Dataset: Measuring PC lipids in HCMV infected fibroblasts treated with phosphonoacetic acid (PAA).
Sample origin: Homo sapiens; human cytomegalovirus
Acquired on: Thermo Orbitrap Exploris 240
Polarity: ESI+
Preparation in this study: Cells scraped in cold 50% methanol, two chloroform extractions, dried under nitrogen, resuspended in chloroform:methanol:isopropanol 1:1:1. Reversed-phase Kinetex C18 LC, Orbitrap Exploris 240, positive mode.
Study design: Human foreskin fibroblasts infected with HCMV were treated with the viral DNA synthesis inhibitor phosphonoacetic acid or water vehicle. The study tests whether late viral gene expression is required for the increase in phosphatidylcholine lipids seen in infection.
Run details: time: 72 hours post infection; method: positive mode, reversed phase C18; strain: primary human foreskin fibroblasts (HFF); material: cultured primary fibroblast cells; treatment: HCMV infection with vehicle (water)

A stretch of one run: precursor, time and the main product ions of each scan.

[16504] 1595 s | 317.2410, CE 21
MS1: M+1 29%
peak_list = [
    (102.1278, 1.000),
    (203.0854, 0.604),
    (299.1624, 0.270),
    (88.9025, 0.137),
    (51.0551, 0.125)
]

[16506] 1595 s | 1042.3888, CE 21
peak_list = [
    (350.0403, 1.000),
    (743.3731, 0.980),
    (341.2335, 0.924),
    (854.8505, 0.891),
    (163.8030, 0.836),
    (443.4168, 0.795),
    (111.8642, 0.785),
    (180.0389, 0.757),
    (196.2458, 0.756)
]

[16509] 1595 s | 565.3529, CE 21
peak_list = [
    (565.3549, 1.000),
    (177.1123, 0.145),
    (191.1315, 0.144),
    (357.6836, 0.137),
    (307.3255, 0.134),
    (245.7325, 0.129),
    (195.9603, 0.128),
    (309.9154, 0.126),
    (419.2532, 0.124),
    (248.8940, 0.124),
    (159.1135, 0.122)
]

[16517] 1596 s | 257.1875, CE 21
peak_list = [
    (257.1878, 1.000),
    (195.0127, 0.053),
    (196.0046, 0.032),
    (141.0715, 0.026),
    (98.1069, 0.025)
]

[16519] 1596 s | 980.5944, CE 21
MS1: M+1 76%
peak_list = [
    (980.5945, 1.000),
    (105.0699, 0.147),
    (133.0859, 0.094),
    (795.9807, 0.069),
    (373.2194, 0.065),
    (901.0876, 0.061),
    (253.8395, 0.059),
    (872.2594, 0.057),
    (840.3470, 0.057),
    (951.5418, 0.056),
    (891.0624, 0.056),
    (761.5002, 0.054),
    (712.5791, 0.052),
    (120.8648, 0.050),
    (304.9006, 0.050),
    (801.0495, 0.050)
]

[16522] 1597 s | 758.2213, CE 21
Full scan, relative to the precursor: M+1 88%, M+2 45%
peak_list = [
    (203.0850, 1.000),
    (299.0613, 0.995),
    (281.0516, 0.727),
    (430.0889, 0.527),
    (184.0738, 0.520),
    (149.0448, 0.493),
    (415.0364, 0.406),
    (341.0178, 0.395),
    (359.0289, 0.380),
    (355.0699, 0.365),
    (429.0881, 0.337),
    (300.0632, 0.328),
    (416.0367, 0.312),
    (356.0707, 0.299),
    (360.0312, 0.293),
    (503.1069, 0.275),
    (504.1068, 0.218),
    (221.0844, 0.215),
    (750.3829, 0.207),
    (247.1735, 0.194)
]

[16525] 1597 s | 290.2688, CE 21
peak_list = [
    (290.2689, 1.000),
    (171.0558, 0.073),
    (53.5815, 0.068),
    (61.1517, 0.063),
    (84.9393, 0.060),
    (100.7382, 0.059),
    (74.2092, 0.058),
    (107.5623, 0.056),
    (67.1783, 0.055),
    (76.4601, 0.048)
]

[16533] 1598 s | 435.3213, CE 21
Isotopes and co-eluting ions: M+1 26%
peak_list = [
    (76.2183, 1.000),
    (111.7994, 0.998),
    (186.3187, 0.995),
    (83.6669, 0.990),
    (87.1534, 0.979),
    (78.9756, 0.966),
    (107.0576, 0.939),
    (77.9865, 0.919),
    (126.2784, 0.911),
    (68.5940, 0.906)
]

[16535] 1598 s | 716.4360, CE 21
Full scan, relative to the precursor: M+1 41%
peak_list = [
    (716.4352, 1.000),
    (89.0599, 0.231),
    (105.0698, 0.206),
    (133.0863, 0.194),
    (190.9814, 0.105),
    (701.5193, 0.104),
    (80.0480, 0.094),
    (224.0374, 0.094),
    (213.8960, 0.092),
    (175.8893, 0.086)
]

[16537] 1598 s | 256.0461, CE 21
peak_list = [
    (256.0461, 1.000),
    (194.0092, 0.577),
    (203.0850, 0.150),
    (88.0758, 0.149)
]

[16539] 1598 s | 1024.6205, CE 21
peak_list = [
    (1024.6180, 1.000),
    (133.0857, 0.146),
    (585.8626, 0.117),
    (189.8729, 0.116),
    (559.0405, 0.114),
    (690.6885, 0.113),
    (742.6030, 0.105),
    (309.1484, 0.101)
]

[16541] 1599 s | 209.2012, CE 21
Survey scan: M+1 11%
peak_list = [
    (209.2011, 1.000),
    (149.0232, 0.025),
    (203.0850, 0.024)
]
